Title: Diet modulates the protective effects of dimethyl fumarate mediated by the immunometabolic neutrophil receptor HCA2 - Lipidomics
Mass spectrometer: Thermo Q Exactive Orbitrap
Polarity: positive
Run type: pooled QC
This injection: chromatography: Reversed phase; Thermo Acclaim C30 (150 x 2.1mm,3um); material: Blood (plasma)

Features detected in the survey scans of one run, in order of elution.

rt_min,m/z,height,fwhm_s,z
4.41,250.1767,4.9e5,9,-
4.41,536.4063,4.8e5,12,1
4.41,431.3829,3.1e5,9,-
4.41,334.3071,2.8e5,11,-
4.45,710.1961,1.7e6,9,1
4.48,678.4695,1.3e6,12,1
4.48,584.4274,3.1e5,10,-
4.55,672.4630,5.4e5,12,1
4.55,503.3279,3.5e5,14,1
4.55,562.4226,2.7e5,12,1
4.58,456.4041,2.7e5,11,1
4.58,547.2919,2.6e5,16,1
4.66,971.5618,2.5e5,4,-
4.68,955.5890,6.6e5,10,1
4.68,727.5005,5.8e5,9,-
4.68,950.6370,5.7e5,9,1
4.68,698.4752,5.4e5,9,1
4.68,615.4589,4.8e5,9,1
4.68,705.5186,3.8e5,10,1
4.68,694.4414,2.5e5,7,1
4.71,546.3525,4.2e6,10,1
4.71,487.2787,9.1e5,12,1
4.71,518.3211,8.4e5,12,1
4.71,720.4568,8.3e5,9,1
4.71,544.3379,5.9e5,12,1
4.71,1029.6749,5.1e5,10,1
4.71,437.3593,3.9e5,7,-
4.71,542.3208,3.3e5,12,1
4.71,656.4709,3.2e5,7,-
4.71,617.4744,2.8e5,13,1
4.71,455.3337,2.7e5,7,-
4.71,459.3415,2.6e5,9,-
4.71,459.2473,2.3e5,10,-
4.71,637.4409,2.2e5,8,-
4.75,790.5580,5.2e5,16,1
4.75,812.5413,3.3e5,13,1
4.75,1227.6792,2.4e5,9,-
4.78,838.5595,2.2e5,12,1
4.81,578.4166,5.2e6,11,1
4.81,641.4616,3.6e6,7,1
4.81,600.3987,2.8e6,10,1
4.81,515.3098,1.8e6,7,1
4.81,310.3094,9.3e5,9,-
4.81,590.3571,5.5e5,10,1
4.81,642.3706,4.1e5,9,1
4.81,585.3512,3.9e5,7,-
4.81,541.3252,3.2e5,10,-
4.81,332.2913,2.7e5,7,-
4.81,582.3874,2.3e5,10,-
4.81,810.5294,2.1e5,64,-
4.81,725.5171,2.1e5,16,-
4.83,644.4247,8.0e6,7,1
4.83,619.4797,2.9e6,11,1
4.83,702.2120,6.7e5,9,1
4.83,712.4122,5.3e5,9,1
4.83,619.6122,5.3e5,7,-
4.83,534.3905,4.7e5,11,1
4.83,788.5432,4.1e5,18,1
4.83,660.3988,3.1e5,7,-
4.83,379.2805,2.9e5,7,-
4.83,876.1648,2.2e5,20,-
4.83,871.1469,2.1e5,24,-
4.87,413.2648,4.3e5,10,-
4.87,866.9571,2.1e5,22,-
4.89,645.4948,1.4e6,13,1
4.89,667.4769,6.5e5,9,1
4.89,1012.6464,2.4e5,16,-
4.89,827.1224,2.2e5,47,-
4.95,393.2960,2.0e6,8,1
4.95,1316.7288,4.4e5,9,-
4.98,1011.6123,7.3e5,8,1
4.98,336.3248,3.5e5,8,-
4.98,401.3400,2.4e5,7,-
4.98,1027.5892,2.2e5,7,-
5.01,999.5748,2.7e6,10,1
5.01,604.4322,1.5e6,13,1
5.01,552.3083,1.2e6,10,1
5.01,369.3503,1.2e6,8,1
5.01,1006.6602,9.7e5,7,1
5.01,473.3165,9.4e5,10,1
5.01,1067.5620,8.6e5,8,1
5.01,784.2134,4.4e5,8,-
5.01,1135.5497,3.9e5,8,1
5.01,495.2984,3.8e5,10,-
5.01,994.6213,3.3e5,10,1
5.01,368.4238,3.1e5,10,-
5.01,856.2841,2.7e5,10,-
5.01,836.1279,2.4e5,19,-
5.01,648.4589,2.2e5,12,-
5.01,1034.6583,2.2e5,48,-
5.01,809.7121,2.1e5,20,-
5.05,511.2816,1.3e6,12,1
5.05,579.2691,8.6e5,12,1
5.05,647.2567,7.5e5,13,1
5.05,866.2179,4.3e5,8,1
5.05,878.2661,3.2e5,12,-
5.05,968.6211,3.1e5,59,-
5.05,715.2444,3.1e5,13,1
5.05,1023.6517,2.5e5,28,-
5.05,800.9068,2.4e5,16,-
5.05,1057.5332,2.3e5,8,-
5.07,990.6342,3.3e5,54,-
5.07,1187.6884,2.7e5,8,-
5.07,897.5665,2.5e5,32,-
5.07,919.5816,2.2e5,36,-
5.07,809.5125,2.1e5,63,-
5.19,621.4965,3.5e5,12,1
5.19,853.5392,2.4e5,44,-
5.19,875.5572,2.1e5,54,-
5.21,934.6407,4.6e6,9,1
5.21,939.5953,4.4e6,9,1
5.21,955.5691,4.3e6,9,1
5.21,633.4963,4.6e5,10,1
5.21,969.3754,4.5e5,54,-
5.21,979.6271,2.9e5,73,-
5.25,980.3813,4.5e5,53,-
5.25,991.3881,4.3e5,54,-
5.25,1023.9055,2.9e5,41,2
5.25,536.4071,2.9e5,11,-
5.28,1047.1773,3.6e5,26,-
5.28,1024.1562,3.2e5,50,-
5.28,1047.4270,2.9e5,26,-
5.28,1034.9117,2.6e5,45,2
5.28,1012.6495,2.3e5,33,-
5.28,1046.1687,2.2e5,45,-
5.31,592.4335,4.7e5,13,1
5.31,1002.3938,4.2e5,45,2
5.31,1012.8988,3.6e5,48,2
5.31,832.5456,2.3e5,43,-
5.35,564.4385,1.1e6,14,1
5.35,566.4179,1.1e6,13,1
5.35,1002.1434,4.2e5,52,-
5.37,991.1371,5.0e5,49,2
5.37,866.0682,3.0e5,53,-
5.37,1058.1839,2.6e5,28,2
5.37,663.5071,2.2e5,9,-
5.40,538.4229,4.0e6,12,1
5.40,560.4048,6.0e5,12,1
5.40,980.1306,4.8e5,55,-
5.40,990.8863,4.6e5,50,-
5.40,1013.1504,4.5e5,30,2
5.40,958.3688,4.2e5,48,-
5.40,1036.4215,3.3e5,29,-
5.40,946.6080,3.1e5,61,2
5.40,1046.9257,3.0e5,43,1
5.40,1035.1628,2.9e5,54,2
5.40,810.7827,2.7e5,31,-
5.40,891.5753,2.1e5,57,-
5.43,1013.9065,5.9e5,29,2
5.43,979.8799,4.8e5,33,-
5.43,1024.9128,4.8e5,28,1
5.43,1024.6604,3.7e5,45,2
5.43,1001.8927,3.7e5,52,-
5.43,899.3388,3.1e5,51,-
5.43,389.9728,2.9e5,109,-
5.43,924.5950,2.9e5,66,2
5.46,991.8935,6.7e5,34,2
5.46,969.6285,6.1e5,35,-
5.48,980.6348,6.7e5,35,2
5.48,451.3388,5.0e5,9,-
5.48,700.4934,4.7e5,18,1
5.48,968.8730,4.6e5,47,-
5.48,913.8407,3.9e5,49,2
5.48,935.6014,3.2e5,33,2
5.48,1030.6710,2.8e5,36,3
5.48,832.7955,2.6e5,35,-
5.51,1003.1512,7.6e5,30,-
5.51,959.3765,5.8e5,31,-
5.51,924.8476,5.1e5,37,2
5.51,957.8667,5.0e5,34,-
5.51,1003.4017,4.8e5,30,-
5.51,946.8598,4.7e5,45,2
5.51,1025.4149,4.5e5,26,-
5.51,510.4514,3.9e5,11,-
5.51,937.6164,3.8e5,41,-
5.51,855.0611,3.4e5,56,-
5.51,684.5018,2.9e5,6,-
5.51,821.7892,2.7e5,29,-
5.51,788.7697,2.4e5,38,-
5.51,963.6306,2.4e5,38,-
5.51,496.3757,2.3e5,7,-
5.53,969.8804,8.0e5,33,2
5.53,970.1318,7.7e5,34,-
5.53,992.1448,7.6e5,32,2
5.53,980.8872,7.6e5,35,2
5.53,969.1244,5.2e5,35,-
5.53,590.4543,4.4e5,11,1
5.53,914.0920,4.0e5,41,-
5.53,776.2319,3.5e5,8,-
5.53,790.5597,2.5e5,9,1
5.53,1025.6665,2.4e5,37,-
5.53,891.8278,2.2e5,48,2
5.55,947.6157,6.4e5,41,2
5.55,958.1176,5.9e5,48,-
5.55,935.8537,4.2e5,38,2
5.55,986.6460,3.7e5,31,3
5.55,484.4356,3.3e5,11,-
5.55,902.8339,2.8e5,48,2
5.58,959.1260,7.9e5,33,-
5.58,958.8737,6.9e5,41,1
